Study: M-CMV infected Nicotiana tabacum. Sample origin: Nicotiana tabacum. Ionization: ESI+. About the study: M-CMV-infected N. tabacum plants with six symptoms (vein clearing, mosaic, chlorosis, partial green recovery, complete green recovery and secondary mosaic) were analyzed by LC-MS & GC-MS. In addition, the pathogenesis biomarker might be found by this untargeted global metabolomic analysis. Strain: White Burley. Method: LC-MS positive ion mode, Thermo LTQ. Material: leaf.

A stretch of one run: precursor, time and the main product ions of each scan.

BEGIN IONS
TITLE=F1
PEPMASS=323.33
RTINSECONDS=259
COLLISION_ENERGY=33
305.22 999
253.12 274
207.14 190
306.21 174
225.27 54
287.30 49
304.32 48
254.16 33
291.35 32
END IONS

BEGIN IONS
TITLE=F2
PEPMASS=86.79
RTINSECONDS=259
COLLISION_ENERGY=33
86.92 999
68.94 10
END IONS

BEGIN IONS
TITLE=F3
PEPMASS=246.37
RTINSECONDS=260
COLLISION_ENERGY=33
228.24 999
105.92 175
229.25 165
87.98 146
102.03 109
202.19 55
END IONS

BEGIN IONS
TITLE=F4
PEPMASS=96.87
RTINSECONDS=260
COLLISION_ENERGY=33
95.89 999
96.84 784
END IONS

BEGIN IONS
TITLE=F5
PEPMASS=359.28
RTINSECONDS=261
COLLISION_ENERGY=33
313.27 999
317.30 255
314.24 127
312.22 100
316.29 47
318.27 33
END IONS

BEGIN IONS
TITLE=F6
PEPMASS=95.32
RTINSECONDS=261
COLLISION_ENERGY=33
93.82 999
END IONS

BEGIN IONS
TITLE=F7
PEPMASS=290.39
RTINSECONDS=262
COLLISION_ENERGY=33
228.30 999
229.30 140
272.27 109
273.27 25
END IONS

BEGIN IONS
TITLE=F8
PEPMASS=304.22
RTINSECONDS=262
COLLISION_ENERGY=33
286.97 999
286.29 242
199.13 230
176.90 66
135.01 36
285.12 30
END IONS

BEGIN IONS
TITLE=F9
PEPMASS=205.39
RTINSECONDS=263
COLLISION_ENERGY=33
187.11 999
170.06 314
186.07 291
188.11 90
169.16 68
149.03 39
173.93 38
172.84 24
END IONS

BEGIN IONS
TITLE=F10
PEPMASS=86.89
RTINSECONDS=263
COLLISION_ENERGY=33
86.95 999
68.91 10
END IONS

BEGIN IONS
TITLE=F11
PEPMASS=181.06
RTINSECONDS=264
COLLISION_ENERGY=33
133.99 999
163.06 877
135.02 802
133.11 725
145.06 117
106.93 111
138.99 83
94.94 83
121.05 75
123.00 67
162.12 61
148.95 47
132.02 45
164.05 38
160.97 30
137.02 30
153.12 30
125.00 24
135.99 22
END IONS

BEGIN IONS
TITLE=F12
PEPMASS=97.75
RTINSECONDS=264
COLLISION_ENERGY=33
97.84 999
68.95 13
54.97 13
79.04 7
55.99 1
END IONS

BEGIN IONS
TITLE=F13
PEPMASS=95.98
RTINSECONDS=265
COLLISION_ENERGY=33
95.83 999
94.94 434
END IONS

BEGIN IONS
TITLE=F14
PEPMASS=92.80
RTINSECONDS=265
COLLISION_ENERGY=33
92.80 999
74.83 11
60.93 6
74.09 5
64.05 4
END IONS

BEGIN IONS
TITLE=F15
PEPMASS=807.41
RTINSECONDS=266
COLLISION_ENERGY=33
645.41 999
775.49 541
613.43 424
684.48 214
522.45 66
652.41 34
492.50 30
490.47 21
END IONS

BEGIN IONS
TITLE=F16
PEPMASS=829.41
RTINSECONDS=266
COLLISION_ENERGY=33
797.46 999
798.54 255
753.56 22
END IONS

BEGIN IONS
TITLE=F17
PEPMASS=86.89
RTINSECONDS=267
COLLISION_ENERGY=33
86.91 999
68.96 9
END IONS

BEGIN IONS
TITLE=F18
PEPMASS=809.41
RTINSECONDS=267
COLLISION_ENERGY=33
775.37 999
776.42 695
613.39 237
645.31 175
777.43 161
614.46 152
646.36 91
684.42 57
615.35 34
652.35 34
685.37 29
653.48 22
END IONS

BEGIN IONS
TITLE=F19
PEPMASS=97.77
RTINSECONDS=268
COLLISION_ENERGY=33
97.94 999
68.83 28
54.89 17
END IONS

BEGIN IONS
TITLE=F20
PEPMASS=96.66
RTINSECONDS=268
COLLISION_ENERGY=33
96.88 999
68.99 11
END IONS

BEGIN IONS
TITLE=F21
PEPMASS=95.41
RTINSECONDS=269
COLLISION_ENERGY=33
66.96 999
END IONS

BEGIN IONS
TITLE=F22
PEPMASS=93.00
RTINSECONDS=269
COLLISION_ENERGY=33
92.94 999
60.81 124
74.95 14
56.87 13
END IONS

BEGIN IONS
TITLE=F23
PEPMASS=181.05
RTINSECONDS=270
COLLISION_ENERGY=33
134.05 999
133.01 649
162.97 342
135.03 232
132.04 54
162.00 49
148.98 38
164.15 27
160.88 22
END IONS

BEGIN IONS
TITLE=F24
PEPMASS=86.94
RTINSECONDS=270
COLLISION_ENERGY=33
86.82 999
68.95 8
END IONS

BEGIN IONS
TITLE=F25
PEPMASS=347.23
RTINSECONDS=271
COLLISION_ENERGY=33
330.19 999
329.42 199
328.51 24
END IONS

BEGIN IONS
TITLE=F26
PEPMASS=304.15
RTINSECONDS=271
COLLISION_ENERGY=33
286.85 999
199.13 170
285.42 72
END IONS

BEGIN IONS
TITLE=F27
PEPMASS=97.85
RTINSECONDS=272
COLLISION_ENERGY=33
97.96 999
69.05 12
94.92 10
END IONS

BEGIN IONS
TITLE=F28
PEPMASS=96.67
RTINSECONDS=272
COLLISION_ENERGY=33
96.88 999
54.90 9
79.06 7
END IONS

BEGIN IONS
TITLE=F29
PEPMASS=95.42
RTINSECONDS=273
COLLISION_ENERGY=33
95.92 999
94.92 498
94.32 24
END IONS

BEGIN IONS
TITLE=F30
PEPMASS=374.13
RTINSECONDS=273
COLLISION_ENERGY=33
357.00 999
235.08 150
253.22 63
339.24 59
338.53 22
358.36 21
END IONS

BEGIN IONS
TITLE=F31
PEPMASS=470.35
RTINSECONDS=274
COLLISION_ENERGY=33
453.41 999
END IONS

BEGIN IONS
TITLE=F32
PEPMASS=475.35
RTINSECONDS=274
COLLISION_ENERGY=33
457.44 999
431.35 623
456.52 285
444.48 205
387.07 144
458.31 138
347.36 130
406.79 123
309.43 117
442.54 113
430.41 91
315.06 87
461.81 82
428.41 70
405.38 66
259.93 65
455.34 53
393.64 48
439.89 46
335.34 44
376.74 44
446.19 43
211.19 43
247.28 42
348.16 41
328.34 38
443.55 38
401.53 36
END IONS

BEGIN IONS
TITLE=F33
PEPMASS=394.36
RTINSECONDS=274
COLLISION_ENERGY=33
377.06 999
209.18 852
191.13 102
END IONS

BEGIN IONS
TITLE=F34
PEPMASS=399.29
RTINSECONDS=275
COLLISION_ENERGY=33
381.42 999
380.45 733
325.11 733
339.33 721
309.47 662
272.35 604
340.40 486
382.31 447
366.54 330
308.23 304
229.19 281
363.52 240
369.41 236
281.29 232
367.26 223
307.07 212
352.90 212
364.12 196
237.11 182
198.35 165
211.17 149
310.27 146
175.18 144
337.22 139
210.18 134
298.73 126
197.07 113
282.42 109
END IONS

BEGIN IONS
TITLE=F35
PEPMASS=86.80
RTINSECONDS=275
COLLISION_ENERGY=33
86.98 999
68.94 5
END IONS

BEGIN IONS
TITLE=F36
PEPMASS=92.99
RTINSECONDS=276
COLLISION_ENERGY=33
92.94 999
60.90 105
59.95 11
57.10 10
90.86 10
74.99 6
88.87 5
END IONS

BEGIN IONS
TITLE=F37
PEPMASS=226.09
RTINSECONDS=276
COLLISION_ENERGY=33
209.09 999
END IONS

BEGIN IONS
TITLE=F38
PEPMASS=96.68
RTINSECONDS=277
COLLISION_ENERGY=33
95.87 999
96.91 562
END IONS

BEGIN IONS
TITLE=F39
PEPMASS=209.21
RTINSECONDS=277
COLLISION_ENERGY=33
133.95 999
135.02 536
132.92 151
135.91 87
END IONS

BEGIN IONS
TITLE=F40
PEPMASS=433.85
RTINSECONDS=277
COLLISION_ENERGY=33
415.29 999
416.37 433
401.51 420
314.23 185
402.39 127
322.73 117
397.36 104
414.35 97
306.18 95
396.22 93
377.28 91
417.38 90
389.25 86
407.40 82
352.35 79
404.41 79
254.37 78
305.25 76
400.50 76
351.47 75
287.10 72
218.15 69
343.40 68
323.52 67
328.14 65
371.43 64
391.75 61
378.51 58
END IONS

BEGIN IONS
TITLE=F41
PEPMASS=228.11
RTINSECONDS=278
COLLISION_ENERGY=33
210.11 999
211.25 81
209.45 58
END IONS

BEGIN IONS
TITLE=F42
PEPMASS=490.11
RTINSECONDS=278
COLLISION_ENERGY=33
473.28 999
END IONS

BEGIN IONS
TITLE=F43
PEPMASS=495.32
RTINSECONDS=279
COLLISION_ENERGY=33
477.33 999
327.44 449
420.31 213
476.12 196
328.42 187
478.42 135
256.14 134
421.25 129
254.87 125
462.29 107
448.31 105
379.91 103
449.33 97
459.42 91
404.48 81
329.30 81
398.27 80
464.73 69
451.21 58
479.87 54
270.31 53
438.36 53
252.10 52
326.55 50
463.52 50
450.25 49
436.56 47
287.24 46
END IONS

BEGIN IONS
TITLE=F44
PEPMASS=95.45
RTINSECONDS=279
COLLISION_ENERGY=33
95.00 999
END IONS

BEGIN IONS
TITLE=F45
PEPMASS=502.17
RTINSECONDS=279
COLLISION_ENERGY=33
287.24 999
269.19 910
449.29 522
484.09 247
431.34 200
259.27 113
413.29 84
213.24 83
203.07 75
305.22 57
199.25 48
229.20 45
221.27 42
173.01 41
227.43 40
187.25 39
304.18 36
171.05 35
191.14 33
395.27 31
231.20 31
185.18 30
189.29 29
163.20 28
466.19 27
201.27 26
157.16 25
207.32 23
END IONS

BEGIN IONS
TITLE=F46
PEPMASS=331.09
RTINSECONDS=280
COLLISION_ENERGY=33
313.24 999
314.17 647
312.24 617
257.21 223
295.27 182
298.33 168
285.07 131
284.30 115
299.30 111
122.08 82
287.44 81
194.17 62
303.30 55
267.24 52
263.04 47
252.98 43
266.21 40
269.12 39
231.36 39
264.05 39
270.05 36
197.09 31
277.38 31
294.30 30
261.09 29
254.06 26
243.06 26
251.21 26
END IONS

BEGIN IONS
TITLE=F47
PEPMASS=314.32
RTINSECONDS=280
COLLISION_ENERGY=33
192.19 999
135.15 540
193.15 432
134.11 397
133.03 72
191.32 61
194.15 46
282.36 36
END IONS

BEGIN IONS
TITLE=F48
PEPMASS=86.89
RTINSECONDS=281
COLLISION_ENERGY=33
86.92 999
58.91 5
END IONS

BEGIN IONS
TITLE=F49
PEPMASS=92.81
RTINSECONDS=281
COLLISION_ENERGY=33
93.00 999
60.90 15
59.97 10
62.04 6
END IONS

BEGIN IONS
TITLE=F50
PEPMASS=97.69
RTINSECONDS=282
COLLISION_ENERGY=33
97.95 999
54.97 21
68.88 18
END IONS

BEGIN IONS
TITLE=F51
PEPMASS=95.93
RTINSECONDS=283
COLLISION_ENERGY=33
95.86 999
94.93 477
END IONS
